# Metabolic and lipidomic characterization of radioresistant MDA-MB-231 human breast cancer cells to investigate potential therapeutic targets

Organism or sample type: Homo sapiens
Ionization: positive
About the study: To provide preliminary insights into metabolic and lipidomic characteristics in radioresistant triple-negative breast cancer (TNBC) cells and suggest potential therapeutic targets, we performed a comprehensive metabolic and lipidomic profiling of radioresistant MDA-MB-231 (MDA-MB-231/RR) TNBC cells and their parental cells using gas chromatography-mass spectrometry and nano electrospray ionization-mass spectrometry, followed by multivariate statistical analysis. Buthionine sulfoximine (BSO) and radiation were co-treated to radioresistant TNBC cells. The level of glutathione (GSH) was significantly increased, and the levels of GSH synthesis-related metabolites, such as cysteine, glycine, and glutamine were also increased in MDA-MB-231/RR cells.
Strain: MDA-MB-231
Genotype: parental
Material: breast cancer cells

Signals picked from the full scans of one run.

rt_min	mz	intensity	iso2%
1.97	703.2	1.7e4	-
1.97	630.9	1.7e4	-
1.97	614.9	1.7e4	-
1.97	704.3	2.9e4	-
1.97	768.9	2.8e4	-
1.97	726.1	1.9e4	-
1.98	763.0	3.5e4	-
1.98	718.9	3.5e4	-
1.98	707.1	3.1e4	-
1.98	784.9	2.6e4	-
1.98	1012.8	2.1e4	-
1.98	790.8	2.0e4	-
1.98	803.6	1.9e4	-
1.98	774.9	1.7e4	-
1.98	744.7	3.0e4	-
1.98	706.3	2.7e4	-
1.98	806.5	2.7e4	-
1.98	812.5	2.4e4	-
1.98	744.3	2.4e4	-
1.98	740.8	2.2e4	-
1.98	730.6	2.2e4	-
1.98	585.3	2.2e4	-
1.98	794.4	2.1e4	-
1.98	813.5	2.1e4	-
1.98	750.4	2.1e4	-
1.98	796.8	2.1e4	-
1.98	504.7	2.0e4	-
1.98	728.5	1.9e4	-
1.98	796.4	1.9e4	-
1.98	795.6	1.8e4	-
1.98	802.7	1.8e4	-
1.98	820.6	1.6e4	-
1.98	705.8	1.6e4	-
1.98	800.7	1.8e4	-
1.99	818.6	2.2e4	-
1.99	752.4	2.1e4	-
1.99	748.0	2.0e4	-
1.99	819.8	1.9e4	-
1.99	1041.2	1.7e4	-
1.99	817.6	1.6e4	-
